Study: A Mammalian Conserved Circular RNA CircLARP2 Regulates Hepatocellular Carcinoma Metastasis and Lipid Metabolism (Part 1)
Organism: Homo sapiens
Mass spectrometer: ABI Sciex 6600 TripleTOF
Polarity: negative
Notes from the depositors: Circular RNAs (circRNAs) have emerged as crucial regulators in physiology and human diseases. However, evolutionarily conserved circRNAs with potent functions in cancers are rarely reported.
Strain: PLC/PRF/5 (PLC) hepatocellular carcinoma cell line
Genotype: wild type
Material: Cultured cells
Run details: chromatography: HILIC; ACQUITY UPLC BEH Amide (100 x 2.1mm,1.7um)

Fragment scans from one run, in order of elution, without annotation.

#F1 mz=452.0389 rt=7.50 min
```
MZ=282.0431|INT=100.0
MZ=158.9234|INT=90.3
MZ=78.9604|INT=43.2
MZ=300.0509|INT=43.0
MZ=380.0120|INT=20.0
MZ=96.9733|INT=16.0
MZ=176.9327|INT=12.0
MZ=230.9485|INT=12.0
MZ=361.9988|INT=12.0
MZ=452.0328|INT=12.0
```

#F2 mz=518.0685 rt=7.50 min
```
MZ=346.0522|INT=100.0
MZ=78.9566|INT=9.8
MZ=347.0566|INT=4.2
MZ=96.9691|INT=3.1
MZ=210.9977|INT=3.1
MZ=227.0002|INT=3.1
MZ=344.9709|INT=3.1
MZ=272.0938|INT=2.1
MZ=306.0831|INT=2.1
MZ=323.0330|INT=2.1
```

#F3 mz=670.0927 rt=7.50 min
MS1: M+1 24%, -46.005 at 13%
```
MZ=323.0279|INT=100.0
MZ=346.0574|INT=13.0
```

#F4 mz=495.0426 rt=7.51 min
```
MZ=323.0280|INT=100.0
MZ=78.9592|INT=17.6
MZ=96.9705|INT=7.8
MZ=383.0063|INT=6.9
MZ=280.0268|INT=5.6
MZ=210.9957|INT=3.9
MZ=364.9779|INT=3.9
MZ=485.0807|INT=3.9
MZ=241.0110|INT=3.1
MZ=324.0339|INT=3.1
```

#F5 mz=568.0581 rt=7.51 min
```
MZ=324.0314|INT=100.0
MZ=323.0255|INT=99.7
MZ=568.0534|INT=86.6
MZ=326.0327|INT=78.2
MZ=325.0338|INT=58.9
MZ=78.9629|INT=18.2
MZ=96.9733|INT=6.4
MZ=212.0072|INT=6.4
MZ=241.0154|INT=6.4
MZ=242.0090|INT=6.4
```

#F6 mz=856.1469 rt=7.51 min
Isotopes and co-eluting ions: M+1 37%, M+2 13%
```
MZ=565.0500|INT=100.0
MZ=856.1401|INT=60.1
MZ=323.0280|INT=22.5
MZ=727.0963|INT=11.7
MZ=259.0269|INT=3.4
MZ=485.0745|INT=3.4
MZ=402.9912|INT=2.6
MZ=403.0758|INT=2.6
MZ=812.1605|INT=2.6
```

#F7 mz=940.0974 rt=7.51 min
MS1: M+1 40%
```
MZ=940.1014|INT=100.0
MZ=611.0377|INT=3.7
MZ=565.0366|INT=2.4
MZ=856.1525|INT=1.6
MZ=634.0779|INT=1.0
MZ=727.1039|INT=1.0
MZ=805.0482|INT=1.0
MZ=922.0681|INT=1.0
MZ=272.9591|INT=0.6
MZ=323.0179|INT=0.6
```

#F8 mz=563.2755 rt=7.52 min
```
MZ=323.0280|INT=100.0
MZ=384.9944|INT=78.5
MZ=402.9968|INT=58.3
MZ=78.9592|INT=32.4
MZ=272.9614|INT=29.5
MZ=96.9719|INT=16.8
MZ=158.9217|INT=16.8
MZ=171.0060|INT=16.8
MZ=241.0154|INT=16.8
MZ=403.9960|INT=16.8
```

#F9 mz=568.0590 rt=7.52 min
```
MZ=568.0567|INT=100.0
MZ=326.0377|INT=96.6
MZ=324.0314|INT=88.9
MZ=325.0338|INT=83.5
MZ=323.0280|INT=61.3
MZ=387.9833|INT=17.6
MZ=386.9931|INT=9.4
MZ=96.9691|INT=8.8
MZ=78.9617|INT=7.7
MZ=241.0154|INT=7.2
```

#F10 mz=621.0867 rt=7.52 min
```
MZ=380.0148|INT=100.0
MZ=322.0463|INT=48.8
MZ=604.0485|INT=19.3
MZ=621.0854|INT=9.8
MZ=282.0432|INT=8.9
MZ=603.0646|INT=8.3
MZ=361.9936|INT=5.0
MZ=158.9217|INT=4.0
MZ=158.9341|INT=3.4
MZ=300.0461|INT=3.4
```

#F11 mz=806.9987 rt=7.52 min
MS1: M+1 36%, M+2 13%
```
MZ=402.9940|INT=100.0
MZ=482.9569|INT=4.2
MZ=727.1115|INT=4.2
MZ=806.9990|INT=3.8
MZ=403.9988|INT=3.2
```

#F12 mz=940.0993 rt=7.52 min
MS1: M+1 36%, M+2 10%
```
MZ=940.1014|INT=100.0
MZ=402.9912|INT=62.3
MZ=611.0620|INT=6.3
MZ=727.0925|INT=3.3
MZ=565.0400|INT=2.4
MZ=403.9875|INT=1.8
MZ=482.9600|INT=1.8
MZ=634.0638|INT=1.8
MZ=727.1152|INT=1.8
MZ=806.9870|INT=1.8
```

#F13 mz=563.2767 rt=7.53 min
```
MZ=158.9216|INT=100.0
MZ=384.9832|INT=95.0
MZ=323.0253|INT=82.2
MZ=402.9854|INT=52.0
MZ=176.9364|INT=35.0
MZ=238.8953|INT=26.6
MZ=482.9598|INT=26.0
MZ=272.9613|INT=19.9
MZ=464.9611|INT=18.9
MZ=78.9604|INT=16.8
```

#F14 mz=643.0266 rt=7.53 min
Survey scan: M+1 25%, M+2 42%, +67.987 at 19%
```
MZ=382.9897|INT=100.0
MZ=607.0011|INT=41.6
MZ=643.0254|INT=38.7
MZ=323.0278|INT=19.5
MZ=625.0204|INT=18.2
MZ=624.9993|INT=17.3
MZ=588.9861|INT=16.3
MZ=364.9858|INT=12.2
MZ=400.9936|INT=11.4
MZ=629.0457|INT=10.8
```

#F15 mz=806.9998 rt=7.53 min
```
MZ=402.9938|INT=100.0
MZ=482.9629|INT=3.6
MZ=807.0026|INT=2.8
MZ=403.9958|INT=2.1
```

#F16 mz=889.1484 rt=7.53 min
```
MZ=402.9995|INT=100.0
MZ=565.0497|INT=64.1
MZ=889.1500|INT=63.9
MZ=566.0522|INT=7.2
MZ=482.9536|INT=3.5
MZ=401.7311|INT=3.0
MZ=404.0071|INT=3.0
MZ=323.0278|INT=2.4
MZ=807.0186|INT=2.4
```

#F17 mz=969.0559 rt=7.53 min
```
MZ=565.0464|INT=100.0
MZ=402.9967|INT=22.6
MZ=566.0489|INT=4.9
MZ=807.0026|INT=3.8
MZ=323.0304|INT=3.4
```

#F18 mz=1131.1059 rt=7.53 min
```
MZ=565.0497|INT=100.0
MZ=1131.0983|INT=54.4
MZ=969.0569|INT=17.5
MZ=727.1111|INT=4.1
MZ=566.0455|INT=4.0
MZ=889.0787|INT=3.4
MZ=402.9995|INT=3.2
```

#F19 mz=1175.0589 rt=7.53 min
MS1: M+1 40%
```
MZ=1175.0746|INT=100.0
MZ=565.0430|INT=75.4
MZ=969.0438|INT=11.2
MZ=933.0401|INT=10.2
MZ=727.1074|INT=8.5
MZ=1131.1029|INT=8.4
MZ=566.0489|INT=6.8
MZ=727.0808|INT=6.8
MZ=1013.0191|INT=6.8
MZ=1131.0604|INT=6.7
```

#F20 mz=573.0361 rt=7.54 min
```
MZ=158.9305|INT=100.0
MZ=573.0372|INT=72.5
MZ=384.9887|INT=53.0
MZ=402.9938|INT=50.7
MZ=482.9567|INT=24.5
MZ=78.9591|INT=24.4
MZ=176.9345|INT=19.1
MZ=272.9497|INT=11.4
MZ=305.0171|INT=11.4
MZ=328.9619|INT=11.4
```

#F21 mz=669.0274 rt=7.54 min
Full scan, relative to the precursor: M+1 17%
```
MZ=573.0305|INT=100.0
MZ=323.0253|INT=77.1
MZ=669.0231|INT=70.5
MZ=426.9988|INT=26.1
MZ=608.9968|INT=20.9
MZ=384.9970|INT=15.7
MZ=408.9932|INT=15.7
MZ=475.0471|INT=15.7
MZ=566.0087|INT=15.7
MZ=609.0384|INT=15.7
```

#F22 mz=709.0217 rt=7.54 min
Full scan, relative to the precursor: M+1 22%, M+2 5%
```
MZ=709.0267|INT=100.0
MZ=384.9832|INT=54.6
MZ=402.9882|INT=7.8
MZ=629.0562|INT=4.9
MZ=464.9520|INT=2.5
MZ=272.9659|INT=1.5
MZ=611.0513|INT=1.3
```

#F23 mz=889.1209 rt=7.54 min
```
MZ=565.0497|INT=100.0
MZ=709.0267|INT=13.0
MZ=402.9967|INT=12.5
MZ=384.9887|INT=11.2
MZ=323.0278|INT=5.5
MZ=566.0589|INT=4.2
MZ=727.1187|INT=2.4
MZ=565.1132|INT=2.2
```

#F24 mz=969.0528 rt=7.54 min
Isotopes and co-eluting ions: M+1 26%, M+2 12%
```
MZ=565.0464|INT=100.0
MZ=402.9995|INT=12.6
MZ=969.0613|INT=10.3
MZ=807.0026|INT=5.0
MZ=566.0455|INT=5.0
```

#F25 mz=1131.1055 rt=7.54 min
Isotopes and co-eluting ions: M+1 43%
```
MZ=565.0430|INT=100.0
MZ=1131.0983|INT=42.6
MZ=969.0394|INT=15.3
MZ=889.0787|INT=4.7
MZ=727.1111|INT=4.1
MZ=566.0422|INT=3.5
```

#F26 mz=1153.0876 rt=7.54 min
```
MZ=1153.0793|INT=100.0
MZ=565.0430|INT=51.5
MZ=911.0498|INT=13.2
MZ=991.0289|INT=10.5
MZ=1131.1029|INT=4.7
MZ=566.0455|INT=2.2
MZ=969.0438|INT=2.2
MZ=402.9910|INT=1.6
MZ=727.0884|INT=1.6
MZ=829.0414|INT=1.6
```

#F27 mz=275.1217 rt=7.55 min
```
MZ=145.1006|INT=100.0
MZ=84.0506|INT=66.7
MZ=110.9841|INT=66.7
MZ=196.0993|INT=66.7
MZ=213.1239|INT=66.7
MZ=78.9555|INT=33.3
MZ=84.0429|INT=33.3
MZ=128.0331|INT=33.3
MZ=138.9221|INT=33.3
MZ=178.0804|INT=33.3
```

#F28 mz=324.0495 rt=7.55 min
```
MZ=78.9592|INT=100.0
MZ=96.9664|INT=39.3
MZ=111.0211|INT=7.6
MZ=138.9818|INT=6.5
MZ=112.0212|INT=5.0
MZ=150.9781|INT=3.8
MZ=193.9995|INT=3.8
MZ=79.9650|INT=2.3
MZ=192.9890|INT=2.3
MZ=210.9938|INT=2.3
```

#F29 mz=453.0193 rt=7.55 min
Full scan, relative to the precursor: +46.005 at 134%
```
MZ=241.0134|INT=100.0
MZ=78.9592|INT=54.0
MZ=96.9706|INT=40.5
MZ=381.0238|INT=40.5
MZ=158.9289|INT=27.0
MZ=210.9999|INT=27.0
MZ=229.0054|INT=27.0
MZ=283.0472|INT=27.0
MZ=301.0524|INT=27.0
MZ=176.9310|INT=13.5
```

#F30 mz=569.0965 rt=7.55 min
```
MZ=325.0315|INT=100.0
MZ=323.0257|INT=89.7
MZ=327.0308|INT=52.3
MZ=241.0090|INT=41.8
MZ=324.0316|INT=39.5
MZ=78.9592|INT=28.7
MZ=326.0304|INT=28.7
MZ=522.0392|INT=22.9
MZ=280.0223|INT=17.2
MZ=386.9768|INT=17.2
```
